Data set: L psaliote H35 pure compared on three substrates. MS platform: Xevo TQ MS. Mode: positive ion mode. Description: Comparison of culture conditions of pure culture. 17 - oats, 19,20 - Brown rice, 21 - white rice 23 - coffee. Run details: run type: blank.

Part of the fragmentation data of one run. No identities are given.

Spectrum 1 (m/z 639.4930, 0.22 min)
178.0455 51
195.0899 48
195.1004 57
205.9313 46
278.8716 65
283.8060 46
340.0849 47
404.1884 77
422.0618 78
459.8729 49
476.0082 54
496.9179 75
497.1666 56
500.0911 55
505.5293 63
506.4402 46
506.6935 81
510.7783 57
526.1199 77
530.4213 91
530.9146 45
535.0779 53
547.8915 56
574.9727 69
579.2039 60
592.9137 47
593.0565 75
639.4946 999

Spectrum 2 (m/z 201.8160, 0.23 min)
74.9531 121
97.9685 999
101.9627 211
105.0707 160
116.9800 213
124.8941 174
131.9703 105
137.9603 330
141.9606 412
142.9056 369
143.9702 119
146.0179 138
157.1073 130
158.0958 122
160.9180 113
160.9955 99
162.9670 166
164.0373 142
173.0582 99
173.1384 125
177.1227 105
183.0334 107
183.9323 119
184.0524 105
185.0928 168
186.1127 130
187.0958 128
190.0925 103

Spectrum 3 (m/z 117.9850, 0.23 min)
61.0112 906
90.0372 543
91.0580 999

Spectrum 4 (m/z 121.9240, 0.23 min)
81.0763 999
96.9611 291

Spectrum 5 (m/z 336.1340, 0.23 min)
118.9452 73
129.8922 103
146.9377 95
166.8769 198
178.1069 89
182.8756 76
210.8720 254
212.8526 91
212.8663 84
226.8746 88
227.8471 74
231.8511 88
235.0641 74
249.0011 146
251.0229 999
251.0736 117
254.8543 237
254.8751 135
255.0998 80
256.8541 257
275.9647 76
276.9646 156
294.9789 114
295.0022 147
295.0163 359
297.1144 203
299.1116 101
331.1746 83

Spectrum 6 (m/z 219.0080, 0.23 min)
84.9698 135
95.9731 999
96.9546 136
102.0316 126
119.0493 148
133.0408 164
135.0874 173
139.9255 187
139.9609 334
140.9615 345
141.0071 454
142.9026 122
143.9649 154
147.9282 183
148.1159 164
150.0691 254
158.0409 141
165.0550 128
171.1112 137
176.9681 272
179.0812 148
179.1031 192
180.0044 139
180.0474 124
180.0650 129
201.0468 542
202.0564 194
207.0323 236

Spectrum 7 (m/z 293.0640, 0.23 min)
133.0003 57
135.1193 53
138.9131 50
140.9114 384
158.9218 191
161.1319 46
164.8950 47
164.9889 60
168.9279 57
170.9254 518
173.8695 67
176.9260 46
186.9146 131
187.8814 76
209.0954 53
211.0690 46
212.9056 47
212.9176 47
213.9164 181
214.9130 999
226.8790 48
232.9212 139
233.9059 55
249.0476 93
252.0601 46
254.0503 54
255.0691 94
255.1071 53

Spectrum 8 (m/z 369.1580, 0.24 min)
151.0231 66
173.0279 69
196.9181 61
216.0564 88
216.9525 95
217.8778 80
238.8819 83
262.9025 76
263.0082 65
266.9958 650
267.9517 62
267.9989 104
271.3396 65
281.0560 73
286.9781 130
290.8922 85
304.2137 76
323.1739 62
326.9608 68
327.9825 62
328.0393 76
328.0740 75
330.1204 71
330.2612 73
331.1759 80
350.0596 122
355.0731 999
356.0680 179

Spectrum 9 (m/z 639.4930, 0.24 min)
157.1809 999
159.0809 379
271.8993 366
315.8394 398
330.1559 555
355.0688 333
356.0657 353
396.0065 425
399.3926 411
411.9480 679
412.1287 686
434.8746 744
442.0788 425
442.3742 366
454.1765 340
478.0223 398
483.8603 379
498.1576 692
511.3351 483
516.4358 366
520.6882 464
524.3814 464
537.2593 535
552.1313 340
555.0490 340
556.1550 483
603.0660 372
613.0613 418

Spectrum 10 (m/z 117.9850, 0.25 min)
117.0524 41
117.0646 324
117.0790 150
118.0307 999
118.0404 243
118.0687 222
118.0800 386
118.0881 555

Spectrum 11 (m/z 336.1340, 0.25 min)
146.9364 177
149.1393 153
164.8935 258
170.0025 190
209.8720 161
210.8623 380
213.0400 156
221.8951 153
226.8732 231
232.8970 287
247.2450 169
248.9956 386
249.9749 175
250.9748 262
251.0238 999
254.8726 409
255.0678 260
255.8525 185
256.8528 272
256.8649 235
276.9637 516
279.0320 252
295.0142 158
295.9761 217
296.1198 215
298.1662 161
318.7902 220
336.1383 427

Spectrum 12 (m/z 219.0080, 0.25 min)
95.9735 514
96.9686 332
99.9363 250
118.0386 200
126.1271 162
127.0409 162
135.0487 224
136.0240 125
137.9588 173
138.9690 213
139.9637 999
141.0119 230
142.9114 173
157.1225 362
163.0413 416
165.0877 220
166.0290 223
173.0566 132
173.0647 139
179.0987 393
180.0114 315
181.9668 118
182.0026 155
193.0947 162
201.0491 725
205.0871 318
207.0367 286
209.0138 193

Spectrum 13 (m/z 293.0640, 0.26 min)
99.0795 134
100.0209 101
134.9835 126
140.9973 91
151.1094 123
168.0397 97
169.9185 105
170.9216 469
181.9098 101
186.9635 89
189.9092 243
206.0752 86
207.9096 132
209.1270 88
214.0340 95
214.8971 126
214.9142 999
225.1219 115
232.9244 175
235.0382 117
250.9377 117
253.0879 88
254.8887 91
255.1147 128
255.8930 173
275.1638 86
277.1544 128
281.0486 135

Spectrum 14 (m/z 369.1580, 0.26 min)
156.9830 230
179.9063 95
181.8753 135
189.0918 97
194.8985 148
213.8488 109
238.1763 151
247.1129 102
262.9897 209
267.0025 841
272.8445 121
282.1577 118
287.1428 116
288.8518 141
304.1068 192
308.1931 144
311.1775 146
320.1320 104
325.2059 123
325.2186 217
327.1884 257
329.9693 139
330.2142 109
331.0383 104
331.2068 144
355.0713 999
356.0592 192
357.0676 160

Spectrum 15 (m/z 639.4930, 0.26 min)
90.9774 76
155.0723 22
288.9135 12
317.7964 18
350.8831 37
366.8339 10
374.9653 20
388.0789 20
415.7388 23
420.9168 41
438.8139 16
456.2704 25
457.8329 20
473.6744 18
475.1191 16
476.9827 18
480.6575 12
482.8575 14
484.2332 25
512.2299 43
518.0694 14
540.1085 22
543.0989 23
546.7218 19
564.0248 13
572.2625 17
599.4189 21
639.4996 999

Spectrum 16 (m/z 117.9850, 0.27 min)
58.0660 306
60.9841 387
102.0157 999
115.0553 548
116.0584 467

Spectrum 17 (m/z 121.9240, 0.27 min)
121.0306 564
121.0685 999
122.0684 187

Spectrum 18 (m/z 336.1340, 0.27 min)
163.1473 193
179.8733 132
210.8598 260
211.8913 200
215.8257 190
224.8832 124
226.8835 231
227.8849 318
229.8850 132
234.9246 137
240.9138 202
248.8683 197
249.0068 371
250.0079 149
251.0253 999
251.0522 124
254.8771 170
255.8777 149
256.1948 145
256.8633 171
257.8481 130
272.0555 170
273.0722 144
276.9561 365
276.9762 193
295.0058 301
297.1075 130
299.1733 258

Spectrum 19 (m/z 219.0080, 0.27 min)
95.0369 76
95.9752 494
109.1021 103
111.9627 211
123.0774 118
128.0595 105
133.0137 144
138.9630 192
139.9634 254
141.0077 221
141.0161 146
142.9076 129
149.1303 100
158.9193 152
158.9277 301
163.1427 133
163.1979 96
177.1636 216
180.0075 818
181.9860 83
183.9270 88
199.1721 134
201.0449 999
203.1130 121
203.1385 83
204.0851 131
204.1012 107
207.0417 154

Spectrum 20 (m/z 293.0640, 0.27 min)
109.9888 431
120.9762 579
123.1174 301
136.9217 358
140.9178 365
148.1220 369
156.9218 369
175.1413 567
178.8796 346
203.1422 358
204.9893 312
209.0269 721
214.8984 673
214.9166 523
216.8624 517
219.8868 335
222.0154 596
222.0518 460
225.8776 392
226.8714 761
236.8780 477
251.0237 647
252.0873 337
254.8737 341
255.0727 372
275.0246 999
279.2476 454
281.0474 846

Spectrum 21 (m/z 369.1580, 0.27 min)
105.0729 77
172.8629 124
210.0690 102
225.8014 90
240.8822 180
264.9318 214
266.9997 863
267.9986 84
268.9778 78
275.8261 167
287.9718 192
289.8094 87
301.3173 131
303.1564 90
312.7936 76
313.7981 127
323.0432 130
326.9702 113
329.0770 86
329.2039 138
329.9753 95
330.1383 131
332.1362 79
332.1807 112
337.1433 82
355.0705 999
356.0677 132
357.0842 150

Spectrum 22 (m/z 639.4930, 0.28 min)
135.0766 107
197.0914 48
254.1730 60
284.1051 46
293.1649 51
315.9377 39
337.2798 71
355.0674 80
373.3770 59
424.8483 63
433.9025 45
440.1594 44
447.3841 61
455.3644 56
474.7477 79
487.2081 67
496.7169 58
507.7482 49
509.8627 49
518.7622 44
560.7191 54
561.1245 59
565.8452 65
576.9713 103
578.8547 42
601.0157 44
624.3690 40
639.4974 999

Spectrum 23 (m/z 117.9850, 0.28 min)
61.0100 999
90.0386 230
91.0484 650
93.0406 103
103.0560 452

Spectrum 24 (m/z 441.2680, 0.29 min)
141.9695 199
170.0052 230
214.9920 185
240.0793 122
247.9804 211
254.0971 183
266.9547 216
268.1014 124
271.7760 127
275.8524 154
288.9224 133
297.9629 122
300.8874 178
311.3572 197
315.1667 342
315.8355 174
318.9420 129
323.8639 188
327.9879 129
341.0205 213
353.1819 134
362.1625 122
363.3810 204
386.8089 155
400.3351 151
402.2128 362
403.2128 999
404.2146 176

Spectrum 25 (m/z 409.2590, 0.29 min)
109.9689 556
175.1402 262
189.0215 267
212.0546 387
227.9689 243
231.0126 245
242.1683 488
267.1795 245
281.1848 318
288.9302 327
292.8650 288
299.1899 245
301.1198 299
301.1438 999
316.8376 240
319.1933 307
321.8341 290
327.2154 336
331.9948 381
332.8474 268
335.1667 516
337.1822 288
345.1300 243
350.4141 341
353.2162 590
368.9928 254
369.2387 979
371.2669 279

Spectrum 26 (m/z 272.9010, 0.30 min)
102.9506 512
127.9598 380
129.8793 474
135.1169 401
137.9622 346
144.9178 307
146.9760 471
154.0889 316
155.9779 465
170.9635 371
176.9587 299
186.9694 325
189.9460 751
192.9782 909
194.9385 325
196.1112 444
198.9330 787
201.0746 320
204.9336 444
213.8766 483
213.8950 410
215.8710 999
229.0091 389
232.0187 329
233.0557 350
236.0260 461
255.0272 346
255.1714 397

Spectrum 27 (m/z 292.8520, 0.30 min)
95.9481 458
109.1051 569
123.9618 506
164.8790 462
186.9174 419
194.0975 759
196.9529 360
199.0185 681
201.9217 362
205.9626 506
211.0852 725
217.8583 462
218.9294 489
220.9351 467
226.8823 822
232.8866 409
238.9934 608
249.0348 394
250.1491 394
251.0460 700
251.0623 396
252.0749 365
253.0897 783
254.0888 350
255.0672 999
255.1723 545
256.0686 540
275.0375 438

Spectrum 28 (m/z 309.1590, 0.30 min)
136.0614 639
167.0308 260
174.9022 126
177.8582 117
180.0907 999
181.0980 143
184.0538 149
185.0289 118
186.9027 163
197.9717 134
199.0644 181
204.0372 129
206.9244 123
207.1215 166
210.8838 128
221.9664 140
224.0456 208
230.8953 118
251.8975 204
254.8660 465
266.0724 151
267.0725 160
267.1113 145
268.9401 132
269.0178 178
269.0863 149
270.2785 164
271.9871 124

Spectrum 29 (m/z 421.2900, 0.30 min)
157.0092 67
163.1150 42
184.0114 87
245.1402 116
250.0330 51
264.9754 55
268.1049 47
294.1242 44
302.1772 51
323.9613 80
330.9682 41
332.0083 46
334.0261 76
334.9621 42
335.0265 999
335.8882 56
336.0324 374
337.0322 42
337.1842 98
339.1942 205
339.2086 98
340.4156 44
342.1890 56
379.0121 243
379.0376 55
380.0208 89
380.2227 49
410.9100 63

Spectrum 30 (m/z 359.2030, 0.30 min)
123.9943 341
141.9983 514
168.8668 369
187.0263 444
199.8777 347
203.9507 673
208.8403 351
218.8723 360
242.8684 346
251.2639 374
253.8265 444
255.8693 365
256.8598 469
257.8712 472
265.0984 440
272.0730 374
275.0869 402
279.0046 397
281.1107 416
283.7406 383
293.8975 491
317.0688 507
319.1935 386
320.1070 505
326.9652 999
328.9630 379
341.0130 420
343.0212 496

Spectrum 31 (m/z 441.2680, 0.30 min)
155.9860 255
212.0474 478
226.0686 339
268.1131 344
292.9421 312
303.9685 245
308.1420 322
308.1646 330
310.1550 712
315.9601 312
318.8399 253
322.3475 292
331.9643 684
353.1841 248
359.9704 261
360.9644 763
361.9667 999
373.9981 308
378.9354 259
399.3274 417
400.2025 458
400.2606 253
400.9903 421
401.9934 393
402.2118 512
402.9553 258
403.2136 785
405.0715 384

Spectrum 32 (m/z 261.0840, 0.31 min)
133.0024 408
134.9203 392
136.9670 621
137.0084 411
145.9979 427
148.9708 459
157.9047 518
166.9066 530
173.9273 499
178.9053 870
179.9324 999
179.9676 649
180.9605 793
180.9798 945
181.9866 403
192.9837 516
196.9931 605
202.8262 550
212.9433 451
214.8860 471
219.1670 418
219.9348 526
221.1592 550
221.9775 744
222.8687 408
223.0405 439
223.9073 518
225.8600 393

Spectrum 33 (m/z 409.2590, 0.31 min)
109.0539 250
241.1226 277
279.0495 240
285.1818 364
290.1690 472
301.1429 370
301.8676 253
302.8450 237
309.2522 266
311.9892 232
315.9837 234
316.0964 274
325.1541 509
327.9695 224
328.9727 349
333.9076 229
335.1600 599
335.1831 276
336.1753 540
339.1263 224
340.8827 292
363.0485 285
367.1947 427
368.9354 240
368.9691 247
368.9894 999
369.1805 439
369.9976 548

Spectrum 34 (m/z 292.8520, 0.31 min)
139.1154 496
140.9191 708
156.9956 348
167.0731 359
169.9509 396
173.8689 341
191.9843 370
200.9390 367
201.0484 656
203.1099 348
203.8675 422
210.8770 404
211.0053 604
213.0210 380
217.8591 630
219.8511 652
226.8778 518
226.9969 478
230.9055 400
249.0458 571
250.9868 844
251.0413 341
251.0738 999
252.9227 463
253.0875 563
254.0120 574
256.0142 352
275.0448 493

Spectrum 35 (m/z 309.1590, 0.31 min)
136.0586 261
163.0556 268
164.9770 254
165.0908 261
180.0943 273
191.8383 245
192.9731 260
209.9438 247
210.8750 378
213.9388 268
227.0238 272
227.0740 329
229.0457 444
229.0608 232
247.9950 317
248.9735 396
252.9394 238
254.8662 333
267.1065 296
267.8606 452
268.0769 257
268.9895 275
269.0815 968
271.2644 299
281.0499 999
281.0657 243
293.1688 252
295.0018 306

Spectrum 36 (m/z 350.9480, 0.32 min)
115.9630 207
122.1004 348
185.0470 322
193.0730 225
194.0812 414
200.8615 275
201.8634 202
222.0963 484
224.0446 359
229.9633 225
235.8596 215
254.8671 478
254.9283 254
259.8904 329
265.0807 353
266.0988 225
269.0826 771
270.0804 423
270.8843 262
272.9799 220
275.9632 225
291.1013 280
294.8744 471
307.1282 206
309.0804 287
309.1500 999
310.1542 500
311.1312 266

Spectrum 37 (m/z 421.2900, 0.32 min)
155.9833 66
170.0037 211
184.0172 71
226.0672 76
233.9622 77
240.0814 71
254.0894 51
268.1158 46
282.0549 50
295.1968 49
298.0542 51
311.8343 48
333.0164 107
334.0163 54
334.9976 84
335.0277 999
335.1607 101
336.0311 543
336.2003 64
337.1823 199
339.1975 389
342.0544 56
342.1768 88
348.0644 53
348.1946 63
379.0149 385
380.0163 128
383.0171 64

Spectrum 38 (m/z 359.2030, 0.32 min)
155.9343 520
167.0090 563
173.0954 445
174.1087 447
193.8368 525
211.1175 573
233.1982 675
244.1899 552
254.8742 442
254.9321 632
256.8448 477
259.8338 863
261.8626 557
269.0846 561
271.8978 472
274.0361 456
278.9508 418
278.9950 788
279.8668 539
286.8793 852
287.8443 488
295.9551 573
319.0602 750
319.1830 482
326.9558 810
327.9697 432
341.0105 817
359.2071 999

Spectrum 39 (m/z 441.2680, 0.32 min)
87.9541 337
155.9848 668
170.0009 452
195.0371 433
198.0298 312
205.1206 341
212.0501 480
240.0812 611
252.1138 318
260.9856 507
261.0459 379
268.1161 430
308.1656 323
310.1649 340
331.9628 708
341.0135 980
343.1680 353
358.9940 625
359.9952 354
380.2421 382
399.3219 920
400.9799 547
401.9693 335
401.9935 498
402.2049 778
402.9806 369
403.2151 999
425.3199 434

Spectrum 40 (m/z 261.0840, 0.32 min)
102.9470 278
143.9536 366
146.9072 245
159.0154 304
160.9881 268
173.9443 294
178.9137 361
178.9726 425
179.9331 298
180.9572 349
180.9950 313
181.9963 434
182.8975 330
182.9541 437
207.0338 261
209.1866 274
218.9945 245
219.0663 408
219.1061 251
219.9397 516
220.1517 274
221.0076 565
221.1722 478
221.9874 999
222.0311 362
222.8876 255
222.9636 248
223.1901 330

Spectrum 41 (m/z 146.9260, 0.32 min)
66.9372 254
68.0517 300
72.9364 292
77.0382 254
79.0024 407
86.0225 415
88.9824 430
101.0215 269
103.0526 830
104.9517 143
105.9527 999
113.9624 631
117.0751 800
131.0065 277

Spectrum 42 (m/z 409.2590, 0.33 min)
141.9689 248
240.8858 242
241.0703 307
253.9468 252
274.8621 294
275.9997 242
277.8091 274
281.1754 248
282.1401 248
283.1437 317
284.1680 294
297.8951 281
301.1426 676
307.0589 337
325.1447 313
327.1454 288
328.1598 276
331.0424 346
333.1543 294
335.1639 999
336.1730 242
346.9007 372
362.0817 304
366.0343 245
368.2263 342
368.9867 595
370.0050 291
387.2265 274

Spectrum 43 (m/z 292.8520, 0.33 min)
166.9529 309
170.0347 345
180.0144 380
180.8780 439
192.9182 446
195.9988 411
200.0777 325
200.9922 366
206.8843 372
211.0414 329
213.0176 335
214.0280 368
217.8597 729
218.0532 360
218.8576 313
219.8647 478
219.9321 431
224.0442 317
249.0441 562
251.0729 537
251.9724 572
252.0516 318
252.0738 689
253.0799 321
254.0218 501
254.0466 353
255.0302 431
255.0625 999

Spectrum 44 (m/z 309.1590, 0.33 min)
113.9761 314
136.0654 666
168.9100 257
174.9684 243
181.0342 416
201.8665 247
208.0790 697
211.8689 365
226.8780 311
227.0386 688
227.0484 244
227.0727 448
230.8911 999
252.1220 247
255.8776 418
265.0334 291
265.0813 294
267.0128 607
267.1107 502
267.8605 507
267.9134 335
268.0589 308
269.0571 300
269.0859 753
269.1077 366
270.0548 429
281.0520 811
291.0768 409

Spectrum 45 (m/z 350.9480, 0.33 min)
172.9962 157
173.8736 179
194.0826 323
195.0786 122
217.8582 122
239.1743 171
254.8746 133
258.9024 177
263.1394 160
264.9286 138
266.9995 143
269.0384 135
269.0830 314
281.0463 127
287.8712 138
291.1523 199
292.9789 122
308.1308 184
308.1779 155
309.1498 999
310.1384 183
310.1573 122
310.1851 250
310.9502 254
311.1290 392
313.0467 151
313.0671 141
313.1883 218

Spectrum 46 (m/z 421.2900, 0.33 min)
141.9733 75
155.9867 200
170.0037 100
184.0202 97
192.1180 59
212.0466 74
240.0817 159
253.0316 63
254.0999 175
267.1311 67
268.1087 168
295.1839 89
297.1489 102
313.9185 55
321.9594 62
333.0038 140
334.0246 54
335.0268 999
335.1754 116
336.0264 371
336.2043 63
337.1821 257
338.1840 117
339.1988 534
340.2045 169
342.1795 83
379.0218 661
380.0262 221

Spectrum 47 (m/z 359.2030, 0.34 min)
99.0876 376
183.8739 355
186.9996 467
201.8640 999
231.9881 392
242.8651 863
244.8560 392
246.2053 442
255.0078 351
256.8895 380
270.8238 421
271.1156 361
273.8401 421
279.0298 677
279.1070 612
281.1176 622
300.8805 438
318.0731 396
318.0876 468
318.8059 401
319.1938 555
319.2213 370
321.2990 479
322.1463 702
327.0355 392
341.0184 451
342.0100 505
350.4147 661

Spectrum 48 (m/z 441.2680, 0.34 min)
170.0028 433
200.8921 362
211.8921 427
212.0509 592
248.9759 407
285.0766 403
310.1608 958
311.0305 633
311.1614 460
312.1768 999
323.7498 471
332.9528 589
332.9735 390
358.1493 510
360.9747 468
361.0628 506
366.1214 682
368.9154 522
399.3309 525
400.2220 432
400.9769 962
400.9987 529
401.1467 376
401.1734 387
402.1941 790
402.2133 803
403.2147 572
403.3332 436

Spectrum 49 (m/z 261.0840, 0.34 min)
103.0545 330
126.0347 592
137.9669 638
153.0724 615
165.9113 578
168.9995 339
177.9467 330
178.9423 300
179.0832 416
179.9895 390
180.9602 999
192.9793 918
196.9756 331
200.0108 416
210.9933 375
219.1332 316
219.9336 701
220.1044 325
221.8909 352
222.1437 416
222.9977 431
223.0096 314
223.1788 633
223.9016 384
223.9245 425
224.9868 339
227.1833 321
261.0854 408

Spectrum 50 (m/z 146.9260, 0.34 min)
75.0003 266
78.9947 550
93.0679 143
104.9547 525
105.9508 550
121.1011 278
128.0476 999
130.0105 689
131.0467 252
131.0592 156
132.0603 297

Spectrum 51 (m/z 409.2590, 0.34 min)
83.0836 437
108.0918 292
123.9885 202
133.1043 357
139.9772 221
141.9720 250
170.0069 287
172.8693 228
198.0345 219
237.8794 211
283.1325 590
284.1664 374
285.1865 253
285.8844 289
295.1582 255
295.3575 209
301.1439 209
302.8584 214
325.1477 636
329.1581 233
334.0222 292
335.1696 999
350.9499 289
367.1983 228
368.2407 282
372.1800 457
377.3235 253
379.2252 236
